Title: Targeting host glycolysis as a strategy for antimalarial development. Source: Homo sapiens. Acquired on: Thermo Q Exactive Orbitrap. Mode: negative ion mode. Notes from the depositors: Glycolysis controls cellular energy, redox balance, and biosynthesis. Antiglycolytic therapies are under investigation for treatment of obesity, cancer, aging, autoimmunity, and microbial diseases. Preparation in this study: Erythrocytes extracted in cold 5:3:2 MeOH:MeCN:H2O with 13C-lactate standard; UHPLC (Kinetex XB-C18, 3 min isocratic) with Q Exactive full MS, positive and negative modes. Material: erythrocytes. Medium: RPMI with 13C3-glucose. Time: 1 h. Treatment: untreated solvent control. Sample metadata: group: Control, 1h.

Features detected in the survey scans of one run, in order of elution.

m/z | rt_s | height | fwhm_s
149.023 | 7 | 9.0e3 | 14
121.050 | 7 | 7.5e3 | 6
190.985 | 7 | 7.4e3 | 21
141.010 | 7 | 7.2e3 | 5
101.006 | 9 | 8.5e3 | 9
138.038 | 9 | 7.0e3 | 9
118.931 | 11 | 8.7e3 | 41
157.097 | 11 | 6.9e3 | 13
86.000 | 13 | 8.2e3 | 20
192.077 | 13 | 5.8e3 | 5
180.058 | 13 | 7.5e3 | 6
139.022 | 13 | 6.3e3 | 7
176.933 | 14 | 7.5e3 | 18
238.119 | 14 | 7.1e3 | 10
108.055 | 14 | 6.7e3 | 8
269.248 | 15 | 1.0e4 | 54
130.094 | 15 | 8.1e3 | 29
193.061 | 15 | 7.0e3 | 9
235.961 | 16 | 8.0e3 | 23
74.989 | 16 | 7.8e3 | 8
90.922 | 16 | 7.5e3 | 20
208.072 | 16 | 6.0e3 | 9
123.044 | 17 | 1.1e4 | 21
142.086 | 17 | 8.6e3 | 12
116.931 | 17 | 7.6e3 | 7
140.081 | 18 | 7.0e3 | 25
157.011 | 19 | 9.2e3 | 13
275.966 | 20 | 8.4e3 | 36
141.054 | 20 | 8.0e3 | 25
171.047 | 20 | 8.3e3 | 16
195.076 | 20 | 8.1e3 | 3
434.265 | 20 | 7.4e3 | 10
129.065 | 20 | 7.3e3 | 16
213.149 | 20 | 7.3e3 | 15
99.055 | 20 | 6.9e3 | 6
83.049 | 20 | 6.3e3 | 13
142.013 | 23 | 7.9e3 | 13
180.065 | 23 | 6.2e3 | 8
168.065 | 24 | 8.0e3 | 38
171.065 | 24 | 6.6e3 | 10
205.072 | 24 | 8.5e3 | 9
240.077 | 24 | 8.4e3 | 9
184.035 | 24 | 7.1e3 | 18
138.038 | 24 | 6.9e3 | 16
148.039 | 24 | 6.9e3 | 23
115.030 | 25 | 8.9e3 | 14
125.023 | 25 | 8.7e3 | 43
116.919 | 25 | 8.1e3 | 24
151.014 | 25 | 7.7e3 | 15
219.006 | 25 | 6.6e3 | 5
187.133 | 25 | 6.4e3 | 5
218.958 | 26 | 8.6e3 | 13
125.927 | 26 | 8.4e3 | 19
180.049 | 26 | 7.5e3 | 20
260.104 | 26 | 7.3e3 | 18
211.072 | 26 | 6.3e3 | 6
115.001 | 26 | 6.1e3 | 8
209.057 | 27 | 9.2e3 | 14
63.991 | 27 | 6.1e3 | 7
195.076 | 30 | 7.9e3 | 13
151.061 | 31 | 8.3e3 | 29
131.008 | 31 | 8.2e3 | 32
168.029 | 31 | 7.7e3 | 19
207.105 | 31 | 6.9e3 | 24
143.990 | 31 | 8.7e3 | 14
149.023 | 31 | 8.2e3 | 5
101.006 | 31 | 7.8e3 | 12
183.004 | 31 | 7.4e3 | 6
211.133 | 31 | 6.9e3 | 24
193.061 | 32 | 6.7e3 | 5
125.927 | 34 | 7.7e3 | 7
393.963 | 34 | 6.9e3 | 7
142.086 | 35 | 5.8e3 | 9
142.061 | 35 | 5.7e3 | 8
338.060 | 35 | 8.6e3 | 9
123.044 | 36 | 8.0e3 | 12
61.988 | 36 | 7.8e3 | 10
178.043 | 36 | 7.1e3 | 14
69.009 | 36 | 6.8e3 | 15
142.974 | 36 | 6.0e3 | 12
134.895 | 37 | 9.3e3 | 9
241.074 | 37 | 7.8e3 | 7
118.049 | 37 | 7.1e3 | 6
85.011 | 38 | 9.3e3 | 39
74.989 | 38 | 9.0e3 | 7
113.053 | 38 | 7.9e3 | 28
172.097 | 40 | 8.5e3 | 9
180.058 | 40 | 8.0e3 | 29
183.004 | 40 | 7.6e3 | 6
205.072 | 40 | 6.4e3 | 10
173.117 | 41 | 8.6e3 | 36
176.933 | 41 | 6.6e3 | 8
161.063 | 41 | 6.1e3 | 5
171.047 | 42 | 8.3e3 | 17
223.028 | 42 | 5.7e3 | 5
197.092 | 43 | 1.0e4 | 45
171.065 | 43 | 8.4e3 | 13
143.990 | 43 | 8.2e3 | 27
338.060 | 43 | 7.8e3 | 11
210.060 | 43 | 7.0e3 | 16
162.102 | 43 | 6.2e3 | 7
218.958 | 44 | 7.5e3 | 10
86.000 | 44 | 7.4e3 | 9
235.961 | 44 | 7.3e3 | 7
63.991 | 44 | 6.0e3 | 14
125.070 | 45 | 1.0e4 | 42
147.029 | 45 | 8.7e3 | 20
116.919 | 45 | 8.6e3 | 21
213.149 | 45 | 7.6e3 | 32
89.924 | 45 | 7.3e3 | 13
101.006 | 45 | 6.6e3 | 13
115.030 | 46 | 7.9e3 | 14
180.049 | 46 | 7.5e3 | 8
173.056 | 46 | 7.1e3 | 10
94.039 | 46 | 6.6e3 | 20
307.080 | 46 | 9.3e3 | 16
143.020 | 46 | 8.8e3 | 20
190.985 | 46 | 7.6e3 | 6
115.021 | 47 | 9.8e3 | 43
170.027 | 47 | 9.2e3 | 5
428.873 | 47 | 8.5e3 | 10
178.050 | 47 | 8.4e3 | 21
173.046 | 47 | 6.7e3 | 17
116.049 | 47 | 6.5e3 | 8
134.023 | 48 | 9.1e3 | 25
95.979 | 48 | 8.4e3 | 58
193.061 | 48 | 8.1e3 | 28
187.133 | 49 | 6.9e3 | 14
177.058 | 50 | 7.3e3 | 5
168.029 | 50 | 8.0e3 | 10
125.927 | 50 | 7.5e3 | 17
183.040 | 51 | 7.6e3 | 35
208.061 | 52 | 1.1e4 | 20
237.973 | 52 | 1.0e4 | 10
167.081 | 52 | 7.0e3 | 18
393.962 | 52 | 5.6e3 | 6
124.002 | 53 | 6.8e3 | 13
223.028 | 53 | 6.6e3 | 9
305.023 | 53 | 6.2e3 | 9
129.065 | 54 | 1.0e4 | 28
164.070 | 54 | 8.6e3 | 28
91.930 | 54 | 8.4e3 | 23
118.931 | 54 | 7.3e3 | 3
139.022 | 54 | 6.8e3 | 12
123.038 | 54 | 6.8e3 | 5
130.058 | 54 | 6.5e3 | 16
303.961 | 54 | 6.8e3 | 5
178.043 | 55 | 6.9e3 | 7
86.000 | 56 | 8.7e3 | 11
222.120 | 56 | 8.5e3 | 32
141.010 | 56 | 7.5e3 | 43
163.039 | 56 | 7.5e3 | 4
167.056 | 56 | 7.5e3 | 19
60.007 | 56 | 7.1e3 | 9
172.035 | 56 | 6.9e3 | 7
181.036 | 56 | 5.7e3 | 9
143.008 | 57 | 8.5e3 | 35
170.027 | 57 | 7.2e3 | 6
171.065 | 57 | 7.1e3 | 10
197.092 | 58 | 8.5e3 | 8
162.102 | 58 | 7.3e3 | 3
241.074 | 58 | 6.3e3 | 5
369.925 | 59 | 8.7e3 | 6
149.023 | 59 | 7.8e3 | 20
168.065 | 59 | 6.7e3 | 7
94.039 | 60 | 8.6e3 | 10
199.046 | 60 | 6.8e3 | 12
83.026 | 61 | 8.9e3 | 5
187.133 | 61 | 7.3e3 | 7
118.931 | 61 | 7.0e3 | 6
99.055 | 61 | 5.6e3 | 9
165.029 | 61 | 7.0e3 | 4
187.071 | 62 | 9.5e3 | 8
127.997 | 62 | 8.4e3 | 23
173.117 | 62 | 8.0e3 | 8
148.039 | 62 | 7.9e3 | 10
131.008 | 62 | 7.3e3 | 11
202.025 | 63 | 9.2e3 | 15
155.106 | 63 | 9.0e3 | 44
168.077 | 63 | 7.7e3 | 3
108.055 | 63 | 6.1e3 | 4
307.080 | 64 | 8.6e3 | 4
142.013 | 65 | 8.5e3 | 4
156.943 | 88 | 9.8e3 | 7
144.922 | 91 | 9.9e3 | 5
262.069 | 94 | 1.1e4 | 3
163.039 | 94 | 9.4e3 | 7
162.076 | 94 | 1.1e4 | 3
125.927 | 94 | 1.0e4 | 12
141.091 | 94 | 1.0e4 | 17
201.017 | 98 | 9.9e3 | 4
215.004 | 98 | 9.4e3 | 14
125.071 | 98 | 9.2e3 | 21
125.023 | 98 | 9.0e3 | 12
162.066 | 99 | 9.9e3 | 4
85.011 | 99 | 9.4e3 | 81
134.023 | 99 | 8.0e3 | 4
98.042 | 100 | 8.5e3 | 7
132.019 | 101 | 8.5e3 | 8
314.980 | 101 | 7.9e3 | 6
